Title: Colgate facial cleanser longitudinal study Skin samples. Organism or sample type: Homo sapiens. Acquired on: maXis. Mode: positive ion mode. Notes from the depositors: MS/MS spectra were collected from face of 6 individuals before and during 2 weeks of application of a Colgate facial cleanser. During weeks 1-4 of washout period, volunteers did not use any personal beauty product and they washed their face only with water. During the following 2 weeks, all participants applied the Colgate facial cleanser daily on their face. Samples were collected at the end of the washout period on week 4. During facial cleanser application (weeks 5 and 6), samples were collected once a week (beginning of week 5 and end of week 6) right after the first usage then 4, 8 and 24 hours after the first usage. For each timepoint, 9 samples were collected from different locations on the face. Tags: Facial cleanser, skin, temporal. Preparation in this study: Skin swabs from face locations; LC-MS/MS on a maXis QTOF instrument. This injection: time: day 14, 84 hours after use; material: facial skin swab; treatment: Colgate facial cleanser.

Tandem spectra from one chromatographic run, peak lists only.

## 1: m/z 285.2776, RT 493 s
85.098[5%]
95.086[6%]
101.057[6%]
103.076[10%]
117.088[7%]
139.115[6%]
141.165[4%]
188.183[6%]
243.283[4%]
285.281[100%]

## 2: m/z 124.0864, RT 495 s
115.966[2%]
124.086[100%]

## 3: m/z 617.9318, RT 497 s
89.060[55%]
133.087[61%]
177.111[100%]
320.175[31%]
377.207[30%]
419.233[30%]
587.400[41%]
609.419[46%]
615.441[55%]
617.927[35%]

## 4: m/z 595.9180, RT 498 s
89.060[100%]
144.078[79%]
166.091[80%]
170.121[61%]
177.111[69%]
188.128[87%]
221.137[83%]
311.313[65%]
565.387[84%]
593.600[94%]

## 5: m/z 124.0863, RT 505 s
123.080[2%]
123.117[3%]
123.945[2%]
123.965[14%]
124.087[100%]

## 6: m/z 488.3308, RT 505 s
97.106[20%]
118.084[12%]
122.076[16%]
133.086[12%]
166.127[13%]
197.122[12%]
211.124[11%]
232.133[16%]
233.112[100%]
265.925[13%]

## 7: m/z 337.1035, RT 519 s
123.039[13%]
153.123[18%]
307.140[14%]
319.203[8%]
321.281[11%]
321.315[12%]
335.225[35%]
335.305[14%]
337.108[100%]

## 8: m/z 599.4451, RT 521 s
87.047[1%]
117.092[3%]
139.147[1%]
164.074[2%]
185.080[2%]
257.251[2%]
289.281[1%]
580.531[2%]
581.537[2%]
599.447[100%]

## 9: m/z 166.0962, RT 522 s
121.100[15%]
166.096[100%]

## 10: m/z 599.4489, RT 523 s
169.200[6%]
173.156[8%]
238.212[6%]
280.264[6%]
285.166[6%]
298.273[9%]
343.189[10%]
580.525[7%]
581.527[10%]
599.449[100%]

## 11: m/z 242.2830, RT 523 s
107.083[11%]
183.171[9%]
201.077[8%]
207.135[10%]
242.281[100%]

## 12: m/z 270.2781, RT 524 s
101.058[15%]
121.106[14%]
158.164[26%]
161.090[16%]
199.097[14%]
213.151[6%]
251.169[7%]
270.275[100%]

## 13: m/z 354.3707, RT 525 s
139.075[10%]
149.173[10%]
236.132[14%]
242.202[10%]
263.203[8%]
284.286[25%]
285.292[15%]
310.312[9%]
336.057[9%]
354.376[100%]

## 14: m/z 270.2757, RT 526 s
98.986[11%]
107.084[7%]
199.176[11%]
210.125[11%]
227.001[11%]
229.209[9%]
234.198[8%]
251.048[9%]
252.203[14%]
270.278[100%]

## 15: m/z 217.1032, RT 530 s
198.117[24%]
217.101[100%]

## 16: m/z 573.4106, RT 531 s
99.046[14%]
196.146[12%]
227.130[13%]
264.275[13%]
277.154[13%]
317.167[50%]
318.185[24%]
319.187[31%]
530.489[14%]
573.418[100%]

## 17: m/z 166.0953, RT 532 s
165.108[14%]
166.097[100%]

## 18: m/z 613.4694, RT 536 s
169.016[83%]
196.145[96%]
293.171[99%]
299.214[87%]
325.224[100%]
327.276[81%]
391.333[89%]
401.265[82%]
593.555[82%]
611.927[94%]

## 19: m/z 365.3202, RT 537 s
157.099[11%]
191.184[8%]
197.136[12%]
199.143[9%]
225.160[8%]
238.171[8%]
239.178[11%]
245.221[8%]
303.169[10%]
365.317[100%]

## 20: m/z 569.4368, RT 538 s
105.071[4%]
219.123[4%]
245.215[5%]
310.311[3%]
383.311[4%]
407.298[3%]
479.261[4%]
534.485[3%]
553.494[5%]
569.439[100%]

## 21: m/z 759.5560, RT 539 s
99.114[5%]
117.095[7%]
161.128[5%]
175.129[4%]
187.148[5%]
237.962[5%]
247.176[4%]
473.278[4%]
756.602[6%]
759.559[100%]

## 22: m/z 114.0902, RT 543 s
114.091[100%]

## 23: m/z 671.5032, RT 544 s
111.116[3%]
115.075[6%]
117.089[5%]
133.087[6%]
175.131[6%]
221.137[3%]
229.182[3%]
527.385[3%]
668.575[5%]
671.504[100%]

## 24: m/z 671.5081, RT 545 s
109.101[5%]
117.091[4%]
133.084[8%]
137.101[4%]
141.165[6%]
155.149[4%]
281.245[4%]
425.322[4%]
668.557[4%]
671.507[100%]

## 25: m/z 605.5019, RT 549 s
117.093[21%]
129.090[10%]
133.086[10%]
133.106[11%]
171.136[100%]
179.130[10%]
189.117[11%]
319.193[9%]
602.483[14%]
603.377[12%]

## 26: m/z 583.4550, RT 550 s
139.142[3%]
181.164[3%]
280.296[3%]
311.273[3%]
313.278[3%]
325.277[3%]
563.468[3%]
565.501[5%]
580.526[4%]
583.454[100%]

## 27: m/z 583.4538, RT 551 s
117.089[4%]
142.094[6%]
171.143[5%]
177.110[3%]
253.279[4%]
291.222[4%]
311.256[4%]
325.231[4%]
445.272[4%]
583.453[100%]

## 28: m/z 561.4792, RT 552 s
117.091[15%]
134.075[8%]
171.137[100%]
172.138[20%]
176.132[7%]
197.121[8%]
258.253[7%]
413.371[7%]
545.399[7%]
559.394[12%]

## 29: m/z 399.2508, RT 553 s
113.059[38%]
149.094[24%]
161.127[22%]
193.094[18%]
225.061[18%]
299.167[44%]
300.168[21%]
319.260[17%]
397.390[22%]
399.254[100%]

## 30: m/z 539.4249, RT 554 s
87.045[4%]
101.053[4%]
116.078[3%]
141.124[3%]
282.279[6%]
285.236[6%]
415.316[3%]
469.343[4%]
537.533[4%]
539.426[100%]
